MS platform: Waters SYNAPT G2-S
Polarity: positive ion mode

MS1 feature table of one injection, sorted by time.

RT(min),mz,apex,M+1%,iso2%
9.08,488.871,3.6e2,-,-
9.16,511.335,3.0e3,-,-
9.16,533.348,2.9e3,-,-
9.16,531.385,2.2e3,24,-
9.16,376.318,2.0e3,-,-
9.16,309.205,2.0e3,-,-
9.16,536.163,5.7e2,-,-
9.16,307.188,5.0e2,-,-
9.16,621.402,4.9e2,-,-
9.16,242.848,4.7e2,-,-
9.16,350.268,4.0e2,-,-
9.16,152.022,3.1e2,-,-
9.22,443.334,3.5e3,26,-
9.22,467.308,3.4e3,42,-
9.22,677.480,2.7e3,42,-
9.22,487.360,2.2e3,-,-
9.22,489.823,2.2e3,-,-
9.22,633.453,2.0e3,-,-
9.22,305.246,1.4e3,-,-
9.22,307.225,7.0e2,-,-
9.22,207.111,6.2e2,-,-
9.22,164.931,4.9e2,-,-
9.22,226.159,4.4e2,-,-
9.22,354.894,3.3e2,-,-
9.22,456.838,2.7e2,-,-
9.30,473.344,3.7e3,-,-
9.30,399.308,3.5e3,28,-
9.30,589.426,2.5e3,-,-
9.30,562.368,1.8e3,-,-
9.30,540.354,1.8e3,-,-
9.30,374.303,1.6e3,-,-
9.30,236.167,8.0e2,-,-
9.30,365.106,7.3e2,-,-
9.30,182.058,6.0e2,-,-
9.30,114.092,4.4e2,-,-
9.30,234.982,4.4e2,-,-
9.30,128.954,4.2e2,-,-
9.30,185.889,3.2e2,-,-
9.30,203.067,2.6e2,-,-
9.30,622.472,2.5e2,-,-
9.36,496.329,2.3e3,-,-
9.36,518.342,2.0e3,-,-
9.36,114.067,1.4e3,-,-
9.36,501.376,1.4e3,-,-
9.36,691.494,1.1e3,-,-
9.36,187.127,1.0e3,-,-
9.36,136.049,8.5e2,-,-
9.36,736.520,7.9e2,-,-
9.36,220.113,6.3e2,-,-
9.36,160.097,5.0e2,-,-
9.36,250.178,5.0e2,-,-
9.36,261.146,4.2e2,-,-
9.36,182.078,4.1e2,-,-
9.36,200.238,3.7e2,-,-
9.36,388.851,2.8e2,-,-
9.44,166.084,3.0e3,12,-
9.44,184.889,2.6e3,-,-
9.44,474.316,2.2e3,-,-
9.44,452.303,2.2e3,-,-
9.44,171.150,1.7e3,-,-
9.44,257.136,1.4e3,-,-
9.44,199.181,1.0e3,-,-
9.44,327.231,9.1e2,-,-
9.44,230.248,7.8e2,-,-
9.44,365.104,7.8e2,-,-
9.44,648.470,7.8e2,-,-
9.44,831.690,7.2e2,-,-
9.44,569.377,6.3e2,-,-
9.44,319.261,6.1e2,-,-
9.44,274.171,4.6e2,-,-
9.44,138.056,4.5e2,-,-
9.44,350.254,4.4e2,-,-
9.44,329.209,4.3e2,-,-
9.44,221.162,3.4e2,-,-
9.44,257.100,2.7e2,-,-
9.44,262.112,2.6e2,-,-
9.49,301.075,1.6e3,24,-
9.49,383.278,1.3e3,-,-
9.49,430.288,1.2e3,-,-
9.49,230.143,9.9e2,-,-
9.49,224.030,7.6e2,-,-
9.49,200.864,5.6e2,-,-
9.49,566.890,5.5e2,-,-
9.49,525.347,5.5e2,-,-
9.49,137.072,4.7e2,-,-
9.49,317.209,4.6e2,-,-
9.49,245.135,4.1e2,-,-
9.49,164.119,4.0e2,-,-
9.49,361.147,3.2e2,-,-
9.49,268.851,2.9e2,-,-
9.49,167.078,2.7e2,-,-
9.49,120.082,2.2e2,-,-
9.55,360.244,1.3e3,-,-
9.55,242.926,1.3e3,-,-
9.55,559.419,1.2e3,-,-
9.55,503.337,1.1e3,-,-
9.55,185.115,1.0e3,-,-
9.55,481.322,9.5e2,-,-
9.55,603.444,8.3e2,-,-
9.55,331.209,7.6e2,-,-
9.55,241.178,5.5e2,-,-
9.55,152.119,5.0e2,-,-
9.55,285.131,4.9e2,-,-
9.55,446.887,4.9e2,-,-
9.55,333.276,4.2e2,-,-
9.55,235.132,4.1e2,-,-
9.55,130.066,3.9e2,-,-
9.55,313.161,3.8e2,-,-
9.55,151.124,3.4e2,-,-
9.55,289.125,3.2e2,-,-
9.55,338.108,3.1e2,-,-
9.55,290.076,2.9e2,-,-
9.55,161.019,2.8e2,-,-
9.63,215.126,3.2e3,14,-
9.63,105.954,9.2e2,-,-
9.63,329.225,7.0e2,-,-
9.63,157.084,6.4e2,-,-
9.63,420.885,6.2e2,-,-
9.63,132.078,6.1e2,-,-
9.63,231.122,5.7e2,-,-
9.63,317.120,5.4e2,-,-
9.63,193.132,5.4e2,-,-
9.63,229.104,4.5e2,-,-
9.63,121.040,4.5e2,-,-
9.63,227.126,3.9e2,-,-
9.63,273.094,3.8e2,-,-
9.63,210.085,3.0e2,-,-
9.63,141.066,3.0e2,-,-
9.63,373.217,3.0e2,-,-
9.63,801.698,3.0e2,-,-
9.69,282.222,9.3e2,-,-
9.69,106.952,6.3e2,-,-
9.69,421.234,6.3e2,-,-
9.69,832.684,6.1e2,65,-
9.69,110.072,5.8e2,-,-
9.69,320.864,5.7e2,-,-
9.69,317.136,5.6e2,-,-
9.69,810.731,3.7e2,-,-
9.69,335.256,3.6e2,-,-
9.69,174.938,3.5e2,-,-
9.69,263.161,3.4e2,-,-
9.69,800.692,3.3e2,-,-
9.69,139.099,3.2e2,-,-
9.69,136.022,3.2e2,-,-
9.69,153.113,3.0e2,-,-
9.69,326.378,2.9e2,-,-
9.69,273.131,2.8e2,-,-
9.69,399.248,2.1e2,-,-
9.69,175.086,2.1e2,-,-
9.77,158.965,2.5e3,-,-
9.77,668.618,1.8e3,-,-
9.77,353.265,5.3e2,-,-
9.77,339.253,3.2e2,-,-
9.77,107.967,3.0e2,-,-
9.77,164.108,2.3e2,-,-
9.82,677.479,2.2e3,-,-
9.82,187.095,7.6e2,-,-
9.82,378.900,5.4e2,-,-
9.82,251.126,5.0e2,-,-
9.82,339.250,3.7e2,-,-
9.82,153.103,3.0e2,-,-
9.82,770.850,2.9e2,-,-
9.82,640.822,2.1e2,-,-
9.90,226.952,4.1e3,-,-
9.90,457.349,2.3e3,-,-
9.90,582.861,8.6e2,-,-
9.90,799.690,7.2e2,-,-
9.90,375.214,4.1e2,-,-
9.90,446.887,4.0e2,-,-
9.90,327.252,2.3e2,-,-
9.96,174.128,1.2e3,-,-
9.96,146.981,7.2e2,-,-
9.96,361.245,2.7e2,-,-
9.96,124.077,2.1e2,-,-
9.96,178.136,1.6e2,-,-
10.02,550.628,3.4e3,46,-
10.02,261.110,2.0e3,-,-
10.02,249.184,1.4e3,-,-
10.02,466.318,1.4e3,-,-
10.02,213.146,1.1e3,-,-
10.02,293.173,1.1e3,-,-
10.02,465.319,9.2e2,-,-
10.02,385.235,8.9e2,-,-
10.02,176.119,5.9e2,-,-
10.02,817.721,3.2e2,-,-
10.02,265.141,3.2e2,-,-
10.02,190.134,3.1e2,-,-
10.02,249.148,2.9e2,-,-
10.02,771.608,2.8e2,-,-
10.02,307.153,2.4e2,-,-
10.09,245.100,8.5e2,-,-
10.09,233.079,8.1e2,-,-
10.09,259.115,5.2e2,-,-
10.09,634.872,4.0e2,-,-
10.09,284.294,3.0e2,-,-
10.09,130.160,3.0e2,-,-
10.15,252.877,8.0e2,-,-
10.15,270.978,3.5e2,-,-
10.15,192.139,2.8e2,-,-
10.15,359.204,2.4e2,-,-
10.23,383.314,2.9e3,-,-
10.23,427.340,1.9e3,-,-
10.23,339.287,1.6e3,-,-
10.23,471.364,1.3e3,-,-
10.23,261.131,1.1e3,-,-
10.23,495.338,1.0e3,-,-
10.23,365.265,7.0e2,-,-
10.23,194.131,3.2e2,-,-
10.23,758.225,3.2e2,72,-
10.23,269.136,2.8e2,-,-
10.23,133.077,2.6e2,-,-
10.23,191.130,2.3e2,-,-
10.23,703.546,2.1e2,-,-
10.29,305.158,5.0e2,-,-
10.29,702.863,4.3e2,-,-
10.29,634.877,4.1e2,-,-
10.29,262.112,2.9e2,-,-
10.29,156.082,2.1e2,-,-
10.29,363.253,2.0e2,-,-
10.29,294.005,1.9e2,-,-
10.29,263.197,1.7e2,-,-
10.37,362.926,1.8e3,-,-
10.37,430.914,1.4e3,-,-
10.37,349.273,7.9e2,-,-
10.37,498.901,5.7e2,-,-
10.37,132.080,3.6e2,-,-
10.37,800.684,2.1e2,-,-
10.37,422.881,2.0e2,-,-
10.37,225.113,1.9e2,-,-
10.42,294.940,6.4e2,-,-
10.42,163.124,2.2e2,-,-
10.42,172.153,1.9e2,-,-
10.48,524.361,9.3e2,-,-
10.48,838.836,3.1e2,-,-
10.48,351.157,3.0e2,-,-
10.48,160.098,2.3e2,-,-
10.48,327.252,2.0e2,-,-
10.48,361.236,1.9e2,-,-
10.48,141.104,1.7e2,-,-
10.56,343.132,1.7e3,31,-
10.56,138.092,3.0e2,-,-
10.56,149.024,2.7e2,-,-
10.56,150.091,2.7e2,-,-
10.56,175.084,2.5e2,-,-
10.61,429.240,1.1e3,-,-
10.61,289.125,2.3e2,-,-
10.61,232.171,1.7e2,-,-
10.69,553.380,1.4e3,-,-
10.69,411.119,3.6e2,-,-
10.69,220.114,3.0e2,-,-
10.69,174.939,2.4e2,-,-
10.69,308.209,2.3e2,-,-
10.69,126.079,1.8e2,-,-
10.75,311.127,2.4e3,-,-
10.75,138.103,8.5e2,-,-
10.75,156.080,4.0e2,-,-
10.83,179.064,9.9e2,-,-
10.83,139.098,5.1e2,-,-
10.83,182.079,2.4e2,-,-
10.88,273.168,2.1e3,-,-
10.88,338.342,1.8e3,-,-
10.88,832.689,6.1e2,-,-
10.88,351.101,3.5e2,-,-
10.88,161.019,3.0e2,-,-
10.88,221.116,3.0e2,-,-
10.88,241.106,2.4e2,-,-
10.88,200.236,2.0e2,-,-
10.88,329.205,1.8e2,-,-
10.88,201.109,1.8e2,-,-
10.88,345.187,1.8e2,-,-
10.94,810.743,6.0e2,-,-
10.94,771.608,4.4e2,46,-
10.94,134.072,2.7e2,-,-
10.94,279.158,2.6e2,-,-
10.94,191.104,2.3e2,-,-
10.94,181.095,2.2e2,-,-
10.94,302.079,2.2e2,-,-
10.94,127.086,1.4e2,-,-
11.02,218.108,7.0e2,25,-
11.02,317.138,5.2e2,-,-
11.02,299.111,3.3e2,-,-
11.02,165.139,3.2e2,-,-
11.02,307.151,2.8e2,-,-
11.08,663.459,7.0e2,-,-
11.08,457.272,6.8e2,-,-
11.08,273.096,3.6e2,-,-
11.08,178.159,2.5e2,-,-
11.08,175.124,2.0e2,-,-
11.08,166.134,1.6e2,-,-
11.15,799.683,5.3e2,-,-
11.15,245.137,4.3e2,-,-
11.15,836.767,3.2e2,-,-
11.15,313.163,2.8e2,-,-
11.15,338.108,2.7e2,-,-
11.15,243.084,1.8e2,-,-
11.21,152.107,2.5e2,-,-
11.21,172.112,2.3e2,-,-
11.29,843.727,7.7e2,-,-
11.29,125.071,5.0e2,-,-
11.29,488.871,3.9e2,-,-
11.29,214.111,3.0e2,-,-
11.29,787.677,2.7e2,-,-
11.29,243.940,2.5e2,-,-
11.35,329.194,2.8e2,-,-
11.35,368.427,2.8e2,-,-
11.35,845.696,2.4e2,-,-
11.35,335.218,2.2e2,-,-
11.35,141.067,2.0e2,-,-
11.35,326.276,1.7e2,-,-
11.35,234.894,1.7e2,-,-
11.40,493.350,1.3e3,-,-
11.40,122.072,2.1e2,-,-
11.40,259.167,2.1e2,-,-
11.40,413.325,1.7e2,-,-
11.40,189.050,1.7e2,-,-
11.48,455.314,4.3e2,-,-
11.48,201.111,4.3e2,-,-
11.48,135.092,3.3e2,-,-
11.48,257.099,3.2e2,-,-
11.48,745.594,2.5e2,-,-
11.48,221.114,2.3e2,-,-
11.48,280.196,1.9e2,-,-
11.48,369.300,1.8e2,-,-
11.48,217.146,1.5e2,-,-
11.48,167.091,1.5e2,-,-
11.48,828.812,1.4e2,-,-
11.54,352.898,8.1e2,-,-
11.54,144.081,4.8e2,-,-
11.54,373.220,4.0e2,-,-
11.54,837.767,3.1e2,-,-
11.54,436.859,2.4e2,-,-
11.54,217.132,2.0e2,-,-
11.54,150.978,1.3e2,-,-
11.62,162.103,6.5e2,-,-
11.62,757.714,4.3e2,-,-
11.62,150.093,3.3e2,-,-
11.62,164.107,2.8e2,-,-
11.62,147.092,2.7e2,-,-
11.62,190.134,2.6e2,-,-
11.62,638.467,2.5e2,-,-
11.62,145.107,2.2e2,-,-
11.62,349.182,2.0e2,-,-
11.62,232.169,1.9e2,-,-
11.62,281.171,1.7e2,-,-
11.67,843.736,7.9e2,-,-
11.67,301.162,7.7e2,-,-
11.67,108.081,5.5e2,-,-
11.67,177.114,3.9e2,-,-
11.67,136.076,2.8e2,-,-
11.67,195.124,2.4e2,-,-
11.67,192.176,2.3e2,-,-
11.67,329.158,1.8e2,-,-
11.67,203.129,1.7e2,-,-
11.75,175.132,4.6e2,-,-
11.75,422.883,3.0e2,-,-
11.75,221.164,2.6e2,-,-
11.75,771.617,2.5e2,-,-
11.75,556.860,2.4e2,-,-
11.75,349.274,2.0e2,-,-
11.75,214.149,1.5e2,-,-
11.81,367.153,1.1e3,18,-
11.81,271.152,8.1e2,16,-
11.81,836.773,5.1e2,-,-
11.81,231.120,3.9e2,-,-
11.81,325.198,3.3e2,-,-
11.81,153.114,3.2e2,-,-
11.81,262.117,2.8e2,-,-
11.81,161.107,2.7e2,-,-
11.81,182.191,2.6e2,-,-
11.81,167.118,2.5e2,-,-
11.81,307.153,2.1e2,-,-
11.81,231.147,2.1e2,-,-
11.81,207.125,2.0e2,-,-
11.86,469.329,1.1e3,47,-
11.86,373.121,8.4e2,-,-
11.86,425.134,7.6e2,-,-
11.86,493.123,4.6e2,-,-
11.86,811.740,2.7e2,-,-
11.86,134.097,2.5e2,-,-
11.86,277.105,2.3e2,-,-
11.86,153.068,1.9e2,-,-
11.86,415.271,1.7e2,-,-
11.86,253.142,1.6e2,-,-
11.94,137.108,7.9e2,-,-
11.94,309.201,3.6e2,-,-
11.94,415.106,3.6e2,-,-
11.94,149.108,3.5e2,-,-
11.94,437.872,3.0e2,-,-
11.94,304.300,2.8e2,-,-
11.94,729.673,2.7e2,-,-
11.94,773.624,2.1e2,-,-
11.94,179.118,1.8e2,-,-
12.00,150.103,6.0e2,-,-
12.00,366.137,4.0e2,-,-
12.00,104.071,3.0e2,-,-
12.00,420.880,2.9e2,-,-
12.00,291.228,2.8e2,-,-
12.00,669.962,2.7e2,-,-
12.00,156.081,2.6e2,-,-
12.00,200.238,2.6e2,-,-
